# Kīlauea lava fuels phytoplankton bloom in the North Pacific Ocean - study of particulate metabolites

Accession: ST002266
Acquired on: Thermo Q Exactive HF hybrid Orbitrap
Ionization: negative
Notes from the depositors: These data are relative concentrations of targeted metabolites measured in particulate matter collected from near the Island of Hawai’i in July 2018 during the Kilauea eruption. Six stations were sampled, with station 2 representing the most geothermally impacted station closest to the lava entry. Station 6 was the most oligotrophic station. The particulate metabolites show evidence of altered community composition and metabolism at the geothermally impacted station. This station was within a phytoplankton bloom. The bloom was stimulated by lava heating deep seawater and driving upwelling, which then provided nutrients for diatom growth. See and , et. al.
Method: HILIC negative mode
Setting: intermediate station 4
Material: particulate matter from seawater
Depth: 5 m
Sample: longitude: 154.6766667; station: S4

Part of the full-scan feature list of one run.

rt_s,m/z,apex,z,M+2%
5,116.9274,2.2e8,-,-
5,61.9871,7.5e7,-,-
5,117.9276,2.5e7,-,-
5,99.9247,1.8e7,-,-
5,107.0352,1.8e7,-,-
5,83.0239,1.5e7,-,-
5,115.9197,1.2e7,-,-
5,68.0130,9.2e6,-,-
5,131.0353,8.3e6,-,-
5,82.9530,6.4e6,-,-
5,122.0349,6.2e6,-,-
5,80.9640,5.4e6,-,-
5,82.0287,5.0e6,-,-
5,96.9590,4.8e6,-,-
5,108.0196,2.8e6,-,-
5,86.0236,2.2e6,-,-
5,98.0236,2.1e6,-,-
5,69.0082,1.8e6,-,-
5,96.0080,1.4e6,-,-
5,72.9919,1.2e6,-,-
5,75.0076,1.1e6,-,-
5,94.0287,1.1e6,-,-
5,138.0298,9.7e5,-,-
5,85.0283,6.8e5,-,-
5,114.0186,6.8e5,-,-
5,85.9986,6.7e5,-,-
5,71.0126,6.5e5,-,-
5,73.0283,6.2e5,-,-
5,72.0079,5.2e5,-,-
5,228.0700,5.0e5,-,-
5,87.0076,4.8e5,-,-
5,115.0027,4.1e5,-,-
8,283.2647,1.5e6,1,-
9,156.0117,6.4e6,-,-
9,184.0069,5.7e5,-,-
13,96.9590,1.1e6,-,-
13,157.0150,4.3e5,-,-
15,60.9831,5.8e5,-,-
16,194.9055,2.9e6,-,-
17,195.9055,4.7e5,-,-
18,61.1145,4.1e5,-,-
19,60.9828,6.4e5,-,-
21,272.8836,4.4e5,-,-
23,106.0400,1.5e6,-,-
25,61.0006,7.1e5,-,-
26,61.1146,4.3e5,-,-
26,60.8695,4.0e5,-,-
31,106.0400,4.0e5,-,-
35,114.9352,8.0e5,-,-
37,61.9871,3.6e6,-,-
38,61.0169,4.7e5,-,-
41,60.8695,4.3e5,-,-
54,60.8695,4.0e5,-,-
59,61.9871,3.5e6,-,-
59,60.9831,7.4e5,-,-
59,60.8700,3.9e5,-,-
61,60.8695,4.0e5,-,-
65,106.0400,1.6e6,-,-
65,107.0352,6.6e5,-,-
71,76.9689,1.3e6,-,-
71,61.1146,4.4e5,-,-
73,106.0400,2.0e6,-,-
73,83.0239,6.1e5,-,-
73,107.0353,5.0e5,-,-
75,60.8700,4.1e5,-,-
78,60.9834,4.9e5,-,-
82,61.1146,4.2e5,-,-
83,61.9871,3.4e6,-,-
84,60.9830,6.4e5,-,-
86,61.0012,4.5e5,-,-
89,212.0748,1.0e8,1,4
89,210.0593,5.2e5,-,-
89,61.1146,4.3e5,-,-
90,263.1325,5.5e5,-,-
90,192.0457,5.3e5,-,-
90,205.1595,3.8e5,1,-
91,245.0855,2.3e6,1,4
91,255.0464,5.6e5,-,-
93,255.2332,1.6e6,-,-
93,247.1011,5.0e5,-,-
93,214.0799,3.9e5,-,-
94,106.0400,2.4e6,-,-
94,144.9639,1.1e6,-,-
94,107.0352,6.1e5,-,-
94,83.0239,4.7e5,-,-
94,109.0397,4.7e5,-,-
95,277.1449,6.5e5,-,-
97,278.1432,1.0e6,1,-
98,293.1764,1.3e6,1,-
98,333.2077,4.4e5,1,-
98,106.0400,1.1e6,-,-
99,199.1699,6.4e5,1,-
101,185.1542,6.0e5,-,-
102,60.9829,6.1e5,-,-
103,106.0400,3.7e6,-,-
103,83.0239,7.7e5,-,-
103,311.1868,7.2e5,1,-
103,109.0396,5.5e5,-,-
103,61.1145,4.3e5,-,-
103,60.8707,4.0e5,-,-
104,171.1384,1.1e6,-,-
104,186.1543,4.9e5,-,-
104,253.1448,4.3e5,-,-
107,157.1227,2.2e6,1,-
107,172.1385,1.3e6,1,-
107,173.1177,4.2e5,-,-
110,177.0915,1.2e6,1,-
110,60.9812,4.4e5,-,-
111,61.1146,4.2e5,-,-
112,60.9830,6.1e5,-,-
113,61.9871,3.3e6,-,-
113,143.1069,1.2e6,-,-
115,76.9689,1.3e6,-,-
119,106.0400,2.3e6,-,-
119,83.0239,6.0e5,-,-
121,129.0911,5.0e5,-,-
123,242.1763,8.1e5,1,-
124,60.9833,5.4e5,-,-
124,171.1020,5.0e5,-,-
124,207.0118,4.9e5,-,-
126,61.9871,3.2e6,-,-
126,117.9277,4.1e5,-,-
129,383.0964,8.3e5,1,-
130,61.1146,4.3e5,-,-
130,60.8695,4.1e5,-,-
132,61.9871,3.4e6,-,-
132,199.0067,6.3e5,-,-
133,61.0015,4.1e5,-,-
134,106.0399,1.6e6,-,-
135,180.0331,5.1e5,-,-
135,61.0169,5.0e5,-,-
136,91.0209,1.6e7,1,4
136,115.0754,2.5e6,1,-
136,74.9896,2.5e6,-,-
136,92.0205,7.6e5,-,-
136,93.0002,5.2e5,-,-
136,171.0115,4.0e5,-,-
137,131.0704,7.8e5,-,-
138,106.0400,2.6e6,-,-
138,237.1245,1.8e6,1,-
138,83.0239,7.4e5,-,-
138,107.0352,7.3e5,-,-
138,109.0397,6.0e5,-,-
138,173.1177,5.1e5,-,-
138,135.0443,4.1e5,-,-
138,531.0549,4.1e5,-,-
139,248.9735,3.8e7,-,-
141,61.9871,3.8e6,-,-
142,106.0400,1.1e6,-,-
145,61.0012,5.6e5,-,-
145,60.8698,4.3e5,-,-
147,170.9962,4.2e5,-,-
148,154.9466,7.6e5,-,-
149,60.9831,6.9e5,-,-
150,61.9871,3.1e6,-,-
156,61.9871,3.3e6,-,-
156,249.9769,8.0e5,-,-
159,60.0080,1.4e6,-,-
159,61.0170,4.0e5,-,-
159,61.1146,3.9e5,-,-
168,106.0400,6.5e5,-,-
169,60.9829,6.1e5,-,-
172,60.9828,5.5e5,-,-
175,61.1146,4.6e5,-,-
175,60.8696,4.0e5,-,-
183,60.9829,5.4e5,-,-
185,124.9904,3.0e6,1,5
186,96.9590,1.9e6,-,-
186,60.8695,4.2e5,-,-
187,337.9066,2.6e6,-,-
187,339.9046,1.3e6,-,-
187,114.9352,1.1e6,-,-
187,116.9334,6.2e5,-,-
188,61.9871,2.8e6,-,-
192,60.9831,6.1e5,-,-
192,106.0400,4.7e5,-,-
193,61.9871,3.2e6,-,-
200,60.9830,5.6e5,-,-
200,60.8695,4.3e5,-,-
200,61.0018,3.9e5,-,-
206,61.9871,3.3e6,-,-
206,61.1145,4.3e5,-,-
207,106.0400,1.7e6,-,-
207,107.0352,5.5e5,-,-
207,83.0239,5.0e5,-,-
211,196.9101,8.2e5,-,-
216,60.9830,6.4e5,-,-
219,61.1146,4.1e5,-,-
219,60.8695,4.0e5,-,-
220,106.0400,2.7e6,-,-
222,83.0240,4.9e5,-,-
222,169.0692,4.4e5,-,-
224,60.9830,6.0e5,-,-
227,61.9871,2.9e6,-,-
228,106.0400,5.9e5,-,-
230,61.0169,3.9e5,-,-
233,61.9871,3.1e6,-,-
233,60.9835,5.4e5,-,-
236,106.0400,5.5e5,-,-
238,61.0169,4.3e5,-,-
239,61.1146,4.8e5,-,-
239,60.8694,4.6e5,-,-
244,61.9871,3.0e6,-,-
252,61.9871,3.1e6,-,-
252,60.9830,6.9e5,-,-
253,61.1146,4.9e5,-,-
255,110.9747,1.8e6,-,-
256,186.0065,5.2e5,-,-
256,261.0966,4.9e5,-,-
257,106.0400,6.3e5,-,-
260,114.9352,1.2e6,-,-
261,339.9046,1.4e6,-,-
261,116.9334,5.4e5,-,-
262,337.9066,2.8e6,-,-
263,82.9530,1.1e6,-,-
264,61.0006,7.1e5,-,-
265,84.9501,4.1e5,-,-
265,61.0170,4.2e5,-,-
268,106.0400,4.9e6,-,-
268,83.0239,1.5e6,-,-
271,60.9831,6.5e5,-,-
277,61.9871,3.0e6,-,-
277,60.9830,6.1e5,-,-
278,106.0400,6.8e5,-,-
280,76.9689,1.3e6,-,-
280,60.9830,4.9e5,-,-
281,61.1146,4.4e5,-,-
286,93.0002,5.7e5,-,-
287,134.0463,1.1e6,-,-
293,61.1146,4.1e5,-,-
300,154.9466,1.0e6,-,-
302,61.9871,3.1e6,-,-
303,106.0400,5.5e5,-,-
305,172.9573,1.5e6,-,-
307,60.9830,5.7e5,-,-
313,61.9871,3.0e6,-,-
313,61.1145,4.8e5,-,-
315,126.9040,1.8e7,-,-
315,61.0170,4.9e5,-,-
316,316.7395,1.3e6,-,-
316,318.7377,6.1e5,-,-
316,215.8376,5.9e5,-,-
318,61.1146,4.2e5,-,-
318,60.8695,4.1e5,-,-
321,60.9831,6.2e5,-,-
323,146.9651,6.8e5,-,-
325,71.0126,6.9e5,-,-
326,61.9871,1.7e7,-,-
326,106.0400,1.2e6,-,-
326,209.9488,4.6e5,-,-
326,83.0239,4.2e5,-,-
328,61.1147,4.0e5,-,-
333,80.9640,1.0e6,-,-
336,172.0068,4.6e5,-,-
340,61.0011,5.2e5,-,-
344,106.0400,1.4e6,-,-
344,107.0352,4.8e5,-,-
344,83.0239,4.2e5,-,-
344,111.0189,4.0e5,-,-
344,60.9832,6.5e5,-,-
345,61.9871,3.1e6,-,-
348,106.0400,6.1e5,-,-
350,179.0869,2.5e6,-,-
353,61.9871,3.9e6,-,-
359,194.9055,1.3e6,-,-
359,60.9831,5.6e5,-,-
360,61.9871,3.4e6,-,-
361,106.0400,6.1e5,-,-
363,61.1145,4.2e5,-,-
367,60.9830,5.4e5,-,-
368,61.0170,3.9e5,-,-
371,106.0400,1.1e6,-,-
373,61.9871,3.1e6,-,-
378,61.1145,4.6e5,-,-
380,60.8695,4.4e5,-,-
387,60.9829,5.4e5,-,-
387,61.0170,4.2e5,-,-
390,60.9833,6.2e5,-,-
391,106.0400,1.3e6,-,-
391,107.0352,5.2e5,-,-
393,61.9871,3.5e6,-,-
393,61.1146,4.3e5,-,-
394,89.0233,5.7e5,-,-
399,61.9871,3.3e6,-,-
399,60.9830,6.5e5,-,-
400,94.9795,1.1e7,-,-
402,61.0014,4.1e5,-,-
405,106.0400,8.3e5,-,-
411,61.1145,4.0e5,-,-
414,106.0400,1.1e6,-,-
417,61.9871,3.4e6,-,-
422,60.9831,5.8e5,-,-
427,60.9829,5.5e5,-,-
431,116.9275,2.1e6,-,-
439,61.0006,6.5e5,-,-
444,61.0013,4.5e5,-,-
446,106.0400,1.1e6,-,-
448,116.0707,4.2e5,-,-
450,169.0976,5.8e5,-,-
452,61.9871,3.3e6,-,-
452,60.9831,6.1e5,-,-
454,126.9965,4.4e5,-,-
455,162.0414,6.1e5,-,-
457,60.0080,1.6e6,1,-
459,124.9904,1.6e7,1,17
459,79.9562,7.5e5,-,-
459,60.9831,6.5e5,-,-
459,95.9791,5.3e5,-,-
459,106.9798,4.2e5,-,-
462,61.9871,3.1e6,-,-
462,61.1145,4.9e5,-,-
463,128.0343,1.9e6,1,-
464,76.9689,1.8e6,-,-
464,60.9828,5.6e5,-,-
465,61.9871,3.2e6,-,-
465,61.1146,4.6e5,-,-
466,106.0400,6.2e5,-,-
467,62.9961,4.7e6,-,-
468,166.0537,5.1e6,-,-
468,560.8768,8.0e5,-,-
470,60.9919,4.4e8,1,-
472,116.9275,1.9e6,-,-
473,139.0157,1.1e6,-,-
473,61.1145,5.2e5,-,-
474,60.8694,4.7e5,-,-
475,61.9871,3.1e6,-,-
475,170.9963,6.5e5,-,-
476,60.8698,4.4e5,-,-
478,61.9960,5.9e5,-,-
478,61.0169,4.5e5,-,-
481,61.0170,4.5e5,-,-
482,60.9832,7.5e5,-,-
483,106.0400,6.9e5,-,-
484,126.9971,1.9e6,-,-
488,60.9831,6.1e5,-,-
488,61.1147,4.2e5,-,-
492,180.0522,9.7e5,-,-
495,61.0014,3.9e5,-,-
497,123.9011,4.6e5,-,-
500,154.9466,1.9e6,-,-
500,60.9819,5.3e5,-,-
501,172.9573,3.1e6,-,-
503,150.0414,3.5e6,1,-
503,133.0147,4.7e5,-,-
504,61.9871,4.7e6,-,-
504,560.8769,7.5e5,-,-
506,160.0972,5.1e5,-,-
510,60.9830,6.2e5,-,-
514,106.0400,6.9e5,-,-
514,299.6856,4.5e5,-,-
515,60.9831,6.2e5,-,-
516,389.6694,2.9e6,-,-
516,303.6816,1.9e6,-,-
516,61.1145,4.4e5,-,-
520,390.8219,8.9e5,-,-
520,169.8490,8.6e5,-,-
520,292.0052,5.3e5,-,-
520,128.0343,4.5e5,-,-
521,182.8245,3.8e6,-,-
521,254.8823,2.5e6,-,-
521,221.8957,6.0e5,-,-
521,184.8224,1.8e6,-,-
523,180.8265,1.8e6,-,-
523,106.0400,6.1e5,-,-
523,290.0072,5.7e5,-,-
523,332.8598,5.3e5,-,-
524,160.8423,2.3e6,-,-
524,300.6838,5.3e5,-,-
525,375.6052,1.3e6,-,-
525,373.6076,1.0e6,-,-
525,377.6033,9.9e5,-,-
525,296.6892,9.6e5,-,-
526,180.8416,2.7e6,-,-
526,178.8436,2.5e6,-,-
529,177.8690,5.4e5,-,-
532,222.7647,2.5e6,-,-
532,158.8443,1.1e6,-,-
532,60.9830,6.2e5,-,-
535,80.9157,1.3e8,-,-
535,78.9177,1.1e8,-,-
535,142.9164,6.2e6,-,-
535,224.7627,1.8e6,-,-
535,60.9832,5.9e5,-,-
535,140.9184,5.6e6,-,-
537,61.1146,4.0e5,-,-
539,374.8690,4.3e5,1,100
539,226.7608,4.0e5,-,-
540,220.7667,1.0e6,-,-
540,155.0013,5.9e5,-,-
543,267.0103,6.4e5,-,-
543,269.0082,5.4e5,-,-
546,266.7347,2.7e6,1,-
547,262.7389,6.1e6,1,109
547,260.7410,2.2e6,-,-
547,162.8403,1.1e6,-,-
547,278.7165,8.3e5,-,-
547,280.7145,8.0e5,-,-
547,60.9830,5.9e5,-,-
547,330.8620,4.8e5,1,-
549,252.8844,2.4e6,-,-
